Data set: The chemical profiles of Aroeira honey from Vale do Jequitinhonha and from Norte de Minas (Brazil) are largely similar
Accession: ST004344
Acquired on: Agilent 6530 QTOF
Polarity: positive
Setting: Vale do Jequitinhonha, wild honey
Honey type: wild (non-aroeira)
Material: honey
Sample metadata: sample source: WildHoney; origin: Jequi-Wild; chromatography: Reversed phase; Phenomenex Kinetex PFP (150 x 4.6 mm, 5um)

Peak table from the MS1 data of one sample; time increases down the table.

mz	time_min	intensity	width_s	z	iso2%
297.239	1.17	1.4e3	9	-	-
303.288	1.17	1.1e3	3	-	-
240.943	1.19	2.4e3	10	-	-
235.166	1.19	8.7e2	5	-	-
122.097	1.20	2.7e3	3	-	-
109.101	1.20	2.1e3	12	-	-
129.055	1.20	1.9e3	10	-	-
107.068	1.20	1.5e3	3	-	-
105.034	1.20	1.4e3	19	-	-
235.169	1.20	1.2e3	8	-	-
105.070	1.20	9.6e2	4	-	-
271.264	1.20	9.0e2	5	-	-
113.060	1.20	1.4e3	7	-	-
135.116	1.20	1.1e3	5	-	-
123.116	1.20	1.1e3	15	-	-
136.063	1.20	9.5e2	8	-	-
221.118	1.20	8.8e2	7	-	-
167.034	1.21	2.9e3	19	-	-
273.222	1.21	1.1e3	3	-	-
325.273	1.21	9.2e2	7	-	-
338.340	1.21	9.0e2	14	-	-
179.070	1.22	1.8e3	14	-	-
285.224	1.22	8.8e2	6	-	-
544.418	1.23	9.4e2	11	-	-
150.110	1.25	9.3e2	11	-	-
419.315	1.26	2.3e3	21	-	-
271.206	1.26	9.6e2	8	-	-
371.317	1.26	1.8e3	10	-	-
126.969	1.26	1.0e3	6	-	-
234.149	1.26	9.5e2	4	-	-
135.081	1.28	1.0e3	8	-	-
273.223	1.28	1.0e3	4	-	-
127.039	1.29	2.0e3	20	-	-
109.028	1.30	2.3e3	11	-	-
203.053	1.31	2.6e3	22	-	-
263.238	1.31	9.2e2	13	-	-
309.124	1.31	1.1e3	10	-	-
422.324	1.31	9.2e2	9	-	-
392.288	1.32	1.9e3	36	-	-
152.056	1.32	9.0e2	10	-	-
101.060	1.33	1.3e3	10	-	-
114.065	1.33	1.0e3	18	-	-
134.941	1.35	9.5e2	12	-	-
382.147	1.36	1.5e3	38	-	-
157.006	1.37	9.7e2	7	-	-
141.004	1.37	1.1e3	2	-	-
250.086	1.38	1.7e3	22	-	-
193.929	1.38	1.2e3	7	-	-
120.906	1.38	9.4e2	10	-	-
144.102	1.38	9.1e2	9	-	-
151.027	1.39	1.1e3	6	-	-
223.099	1.39	9.7e2	6	-	-
125.927	1.39	9.2e2	6	-	-
109.943	1.40	1.3e3	3	-	-
234.147	1.42	1.2e3	14	-	-
193.933	1.42	9.7e2	5	-	-
141.000	1.43	8.9e2	4	-	-
236.149	1.45	9.4e2	16	-	-
110.976	1.46	1.3e3	10	-	-
136.063	1.47	8.9e2	7	-	-
271.204	1.47	1.2e3	9	-	-
152.979	1.49	1.6e3	5	-	-
122.948	1.51	9.4e2	5	-	-
109.944	1.52	2.4e3	4	-	-
353.302	1.52	1.4e3	14	-	-
125.928	1.52	1.0e3	3	-	-
235.167	1.52	9.6e2	8	-	-
429.242	1.52	9.2e2	15	-	-
315.158	1.53	2.5e3	3	-	-
255.269	1.53	1.3e3	4	-	-
213.185	1.53	1.2e3	4	-	-
221.117	1.53	1.1e3	4	-	-
245.076	1.53	1.0e3	5	-	-
107.085	1.53	9.9e2	4	-	-
113.060	1.53	9.6e2	6	-	-
163.039	1.53	9.4e2	3	-	-
133.101	1.53	9.3e2	6	-	-
111.117	1.53	9.0e2	4	-	-
111.044	1.53	2.7e3	7	-	-
273.184	1.53	2.1e3	31	-	-
329.173	1.53	1.8e3	8	-	-
297.240	1.53	1.8e3	13	1	-
273.221	1.53	1.2e3	12	-	-
311.330	1.53	1.0e3	4	-	-
135.079	1.54	1.3e3	4	-	-
193.927	1.54	1.2e3	3	-	-
175.921	1.54	1.1e3	5	-	-
275.237	1.54	1.0e3	6	-	-
161.096	1.55	1.2e3	7	-	-
257.192	1.55	9.5e2	3	-	-
325.270	1.55	8.8e2	11	-	-
167.034	1.56	2.0e3	29	-	-
234.150	1.56	1.3e3	11	-	-
943.993	1.56	1.1e3	9	-	-
285.221	1.56	9.3e2	6	-	-
422.327	1.57	9.3e2	13	-	-
141.003	1.58	1.3e3	12	-	-
447.345	1.58	9.3e2	4	-	-
271.264	1.58	1.2e3	7	-	-
393.298	1.59	2.5e3	23	-	-
429.242	1.59	1.1e3	13	-	-
168.883	1.59	9.1e2	2	-	-
102.944	1.59	9.0e2	22	-	-
311.141	1.60	9.1e2	4	-	-
127.073	1.61	9.6e2	11	-	-
193.930	1.62	1.6e3	6	-	-
263.237	1.63	1.1e3	14	-	-
132.004	1.64	9.5e2	11	-	-
140.957	1.65	1.9e3	4	-	-
109.944	1.65	1.4e3	3	-	-
142.907	1.65	8.8e2	6	-	-
150.114	1.65	8.7e2	7	-	-
135.079	1.66	8.9e2	5	-	-
441.802	1.67	1.4e3	8	-	-
353.304	1.67	1.4e3	20	-	-
137.966	1.67	1.1e3	6	-	-
341.267	1.67	9.6e2	10	-	-
125.931	1.67	8.8e2	5	-	-
122.947	1.69	1.4e3	6	-	-
527.390	1.69	1.0e3	6	-	-
207.032	1.70	9.1e2	16	-	-
106.972	1.72	1.2e3	25	-	-
216.941	1.72	9.4e2	17	-	-
244.944	1.73	1.9e3	7	-	-
124.964	1.73	1.1e3	9	-	-
331.322	1.74	1.3e3	7	-	-
106.993	1.74	9.9e2	4	-	-
235.166	1.75	8.8e2	12	-	-
140.957	1.76	2.2e3	19	-	-
110.071	1.77	1.8e3	9	-	-
141.959	1.77	1.5e3	7	-	-
193.928	1.77	1.1e3	10	-	-
218.933	1.78	9.9e2	9	-	-
241.944	1.79	2.1e3	58	-	-
279.161	1.79	2.0e3	10	-	-
116.932	1.79	1.1e3	9	-	-
121.083	1.79	8.9e2	5	-	-
309.126	1.80	1.3e3	5	-	-
168.951	1.80	1.2e3	6	-	-
141.003	1.80	1.2e3	14	-	-
441.295	1.80	1.1e3	11	-	-
243.941	1.81	9.7e2	27	-	-
109.029	1.82	2.1e3	11	-	-
244.941	1.85	1.7e3	49	-	-
125.928	1.85	1.5e3	3	-	-
382.150	1.85	1.1e3	6	-	-
122.097	1.86	3.3e3	3	-	-
109.944	1.86	2.0e3	5	-	-
297.240	1.86	1.9e3	5	-	-
175.920	1.86	1.2e3	25	-	-
124.040	1.86	1.1e3	3	-	-
414.270	1.87	1.8e3	50	-	-
924.010	1.87	1.2e3	4	-	-
113.060	1.87	1.1e3	4	-	-
245.077	1.87	9.8e2	4	-	-
315.158	1.88	1.3e3	4	-	-
255.268	1.88	1.3e3	5	-	-
142.906	1.88	1.1e3	18	-	-
943.991	1.88	9.6e2	8	-	-
271.262	1.89	1.2e3	5	-	-
279.159	1.90	2.5e3	24	-	-
129.100	1.90	9.8e2	9	-	-
115.931	1.90	9.2e2	13	-	-
174.992	1.91	9.0e2	5	-	-
371.317	1.91	1.4e3	19	-	-
133.064	1.92	1.2e3	5	-	-
134.942	1.92	1.1e3	11	-	-
257.244	1.92	1.0e3	6	-	-
240.943	1.94	2.5e3	54	-	-
167.034	1.94	1.8e3	12	-	-
244.943	1.94	1.6e3	11	-	-
127.074	1.94	1.0e3	23	-	-
106.992	1.94	9.1e2	5	-	-
118.086	1.95	2.5e3	54	-	-
441.297	1.95	8.7e2	14	-	-
243.941	1.96	9.4e2	15	-	-
198.931	1.96	1.4e3	7	-	-
331.321	1.96	1.0e3	16	-	-
297.243	1.96	1.0e3	3	-	-
116.932	1.97	1.3e3	13	-	-
122.967	2.00	2.3e3	28	-	-
216.941	2.00	1.0e3	6	-	-
121.029	2.01	2.7e3	10	-	-
109.944	2.01	2.3e3	3	-	-
353.302	2.01	1.2e3	7	-	-
125.928	2.01	9.5e2	4	-	-
232.134	2.01	3.1e3	52	-	-
924.015	2.03	1.2e3	17	-	-
135.081	2.03	1.1e3	13	-	-
382.144	2.04	1.0e3	6	-	-
255.268	2.04	9.2e2	5	-	-
113.061	2.05	9.9e2	10	-	-
250.083	2.06	1.3e3	8	-	-
273.188	2.06	1.2e3	4	-	-
144.103	2.06	8.9e2	8	-	-
132.003	2.06	8.7e2	9	-	-
244.939	2.07	1.8e3	4	-	-
120.908	2.07	1.1e3	9	-	-
121.954	2.07	1.0e3	5	-	-
161.981	2.08	1.9e3	6	-	-
110.976	2.08	1.8e3	6	-	-
112.970	2.08	1.3e3	3	-	-
140.986	2.08	1.1e3	3	-	-
166.959	2.09	3.2e3	5	-	-
214.916	2.09	3.2e3	3	-	-
111.010	2.09	2.4e3	4	-	-
112.007	2.09	2.3e3	4	-	-
134.942	2.09	2.3e3	6	-	-
101.977	2.09	2.1e3	3	-	-
116.931	2.09	2.0e3	6	-	-
188.911	2.09	1.9e3	3	-	-
220.881	2.09	1.2e3	6	-	-
363.109	2.09	1.1e3	3	-	-
103.943	2.09	1.1e3	3	-	-
317.110	2.09	9.5e2	4	-	-
114.969	2.09	9.4e2	3	-	-
168.895	2.10	2.7e3	3	-	-
154.908	2.10	2.3e3	4	-	-
204.891	2.10	2.3e3	4	-	-
179.903	2.10	2.1e3	3	-	-
100.956	2.10	1.9e3	6	-	-
127.025	2.10	1.9e3	3	-	-
167.894	2.10	1.5e3	3	-	-
250.087	2.10	1.1e3	18	-	-
141.959	2.10	1.1e3	10	-	-
104.940	2.10	1.1e3	4	-	-
133.065	2.10	1.0e3	9	-	-
194.862	2.10	1.0e3	7	-	-
171.873	2.10	1.0e3	3	-	-
137.905	2.10	9.3e2	4	-	-
273.222	2.10	9.1e2	6	-	-
170.873	2.10	9.0e2	5	-	-
132.903	2.10	9.0e2	6	-	-
102.943	2.11	3.0e3	4	-	-
174.872	2.11	1.9e3	4	-	-
234.876	2.11	1.6e3	5	-	-
122.951	2.11	1.1e3	5	-	-
208.915	2.11	8.7e2	5	-	-
141.002	2.12	1.5e3	19	-	-
216.125	2.12	9.5e2	6	-	-
167.033	2.12	1.7e3	7	-	-
273.184	2.12	1.2e3	9	-	-
119.087	2.12	8.9e2	6	-	-
129.056	2.13	1.4e3	5	-	-
216.121	2.14	9.8e2	7	-	-
102.014	2.14	9.2e2	6	-	-
122.097	2.15	2.7e3	3	-	-
104.009	2.15	2.0e3	5	-	-
382.147	2.15	1.3e3	3	-	-
109.944	2.16	1.8e3	4	-	-
241.946	2.16	1.6e3	6	-	-
156.927	2.16	1.1e3	6	-	-
114.065	2.16	9.8e2	7	-	-
234.149	2.17	1.4e3	36	-	-
303.148	2.17	1.1e3	4	-	-
216.943	2.17	9.0e2	11	-	-
244.942	2.18	1.5e3	18	-	-
193.929	2.18	1.3e3	20	-	-
353.302	2.18	1.1e3	6	-	-
121.030	2.18	3.2e3	6	-	-
140.956	2.18	2.2e3	17	-	-
241.944	2.18	1.8e3	15	-	-
106.972	2.18	1.4e3	11	-	-
198.930	2.18	1.3e3	5	-	-
179.072	2.18	1.2e3	5	-	-
104.050	2.18	1.0e3	2	-	-
218.931	2.19	9.4e2	6	-	-
315.159	2.19	9.1e2	6	-	-
329.173	2.20	1.4e3	13	-	-
130.007	2.20	1.0e3	7	-	-
293.182	2.21	1.8e3	3	-	-
297.243	2.21	1.5e3	5	-	-
457.271	2.22	2.1e3	6	-	-
579.364	2.22	1.2e3	2	-	-
565.350	2.22	1.1e3	6	-	-
266.842	2.23	2.2e3	3	-	-
276.872	2.23	1.9e3	2	-	-
116.891	2.23	9.6e2	3	-	-
336.845	2.24	3.1e3	3	-	-
292.846	2.24	2.7e3	2	-	-
190.912	2.24	2.1e3	3	-	-
431.244	2.24	1.8e3	7	-	-
208.884	2.24	1.5e3	2	-	-
358.837	2.24	1.4e3	2	-	-
326.815	2.24	1.3e3	3	-	-
516.726	2.24	1.2e3	2	-	-
272.978	2.24	9.2e2	2	-	-
282.817	2.25	2.3e3	3	-	-
328.813	2.25	9.5e2	2	-	-
400.168	2.26	1.1e3	6	-	-
409.272	2.27	3.2e3	6	1	-
333.071	2.28	1.6e3	3	-	-
126.056	2.28	1.1e3	6	-	-
246.095	2.28	2.0e3	3	-	-
130.099	2.28	1.6e3	2	-	-
143.031	2.28	8.9e2	2	-	-
109.944	2.29	1.7e3	4	-	-
114.056	2.29	1.6e3	11	-	-
313.210	2.29	8.9e2	6	-	-
122.097	2.30	3.1e3	3	-	-
128.951	2.30	2.0e3	7	-	-
156.077	2.30	1.7e3	4	-	-
122.966	2.30	1.6e3	4	-	-
180.086	2.30	1.2e3	4	-	-
121.029	2.31	2.8e3	5	-	-
138.963	2.31	2.7e3	7	-	-
282.108	2.31	2.4e3	7	-	-
120.953	2.31	1.9e3	6	-	-
329.171	2.31	1.6e3	6	-	-
297.241	2.31	1.5e3	5	-	-
256.129	2.31	1.2e3	8	-	-
236.109	2.31	1.1e3	5	-	-
141.003	2.31	1.1e3	6	-	-
152.980	2.31	1.1e3	5	-	-
104.009	2.31	9.8e2	7	-	-
131.930	2.32	3.0e3	6	-	-
238.119	2.32	2.9e3	7	-	-
391.285	2.32	2.2e3	7	-	-
327.147	2.32	1.8e3	4	-	-
193.931	2.32	1.4e3	4	-	-
480.183	2.32	1.4e3	10	-	-
152.903	2.32	1.3e3	6	-	-
273.184	2.32	1.1e3	5	-	-
486.184	2.32	1.1e3	4	-	-
353.302	2.32	9.8e2	3	-	-
116.931	2.32	9.6e2	5	-	-
144.102	2.32	9.0e2	3	-	-
111.044	2.32	8.8e2	3	-	-
134.893	2.33	1.4e3	6	-	-
113.964	2.33	1.3e3	6	-	-
100.957	2.33	1.3e3	5	-	-
122.058	2.33	1.3e3	4	-	-
133.927	2.33	1.1e3	5	-	-
198.935	2.33	9.6e2	3	-	-
170.082	2.33	9.5e2	4	-	-
141.958	2.34	1.1e3	5	-	-
278.124	2.34	2.1e3	6	-	-
347.085	2.34	1.9e3	3	-	-
170.084	2.34	1.1e3	7	-	-
351.073	2.35	2.5e3	3	-	-
152.070	2.35	1.7e3	8	-	-
272.110	2.35	1.6e3	3	-	-
260.114	2.35	1.3e3	5	-	-
239.017	2.35	1.1e3	3	-	-
301.017	2.36	3.3e3	3	-	-
316.995	2.36	3.0e3	4	-	-
249.046	2.36	3.0e3	3	-	-
414.047	2.36	2.6e3	2	-	-
452.118	2.36	2.5e3	3	-	-
436.144	2.36	2.1e3	4	-	-
393.299	2.36	1.6e3	7	-	-
275.994	2.36	1.6e3	3	-	-
399.082	2.36	1.3e3	3	-	-
214.108	2.36	1.3e3	4	-	-
255.097	2.36	1.1e3	4	-	-
283.000	2.36	1.1e3	2	-	-
309.051	2.36	1.0e3	2	-	-
250.128	2.37	3.3e3	7	-	-
124.991	2.37	3.1e3	8	-	-
319.162	2.37	2.9e3	3	-	-
296.134	2.37	2.5e3	5	-	-
405.097	2.37	2.4e3	3	-	-
453.030	2.37	2.3e3	3	-	-
181.071	2.37	1.8e3	2	-	-
386.164	2.37	1.4e3	5	-	-
189.014	2.37	1.3e3	4	-	-
313.101	2.37	1.3e3	3	-	-
331.116	2.37	1.3e3	4	-	-
266.980	2.37	1.3e3	3	-	-
398.165	2.37	1.2e3	4	-	-
207.029	2.37	9.9e2	3	-	-
437.055	2.38	3.3e3	3	-	-
497.057	2.38	3.2e3	3	-	-
405.051	2.38	2.2e3	4	-	-
190.107	2.38	2.2e3	3	-	-
118.086	2.38	2.1e3	7	-	-
394.173	2.38	1.8e3	5	-	-
348.128	2.38	1.8e3	5	-	-
351.214	2.38	1.6e3	5	-	-
140.963	2.38	1.6e3	6	-	-
286.091	2.38	1.5e3	3	-	-
202.040	2.38	1.5e3	5	-	-
368.156	2.38	1.4e3	6	-	-
124.087	2.38	1.3e3	5	-	-
320.136	2.38	1.2e3	5	-	-
126.948	2.39	3.0e3	4	-	-
232.128	2.39	2.8e3	5	-	-
338.145	2.39	2.7e3	5	-	-
104.071	2.39	2.6e3	6	-	-
488.196	2.39	2.3e3	4	-	-
307.012	2.39	2.1e3	3	-	-
597.112	2.39	2.0e3	2	-	-
110.011	2.39	1.6e3	7	-	-
216.123	2.39	1.3e3	2	-	-
138.055	2.39	1.3e3	6	-	-
330.116	2.39	1.2e3	4	-	-
481.076	2.39	1.1e3	5	-	-
513.030	2.39	1.0e3	3	-	-
262.128	2.39	9.5e2	5	-	-
122.061	2.39	9.1e2	7	-	-
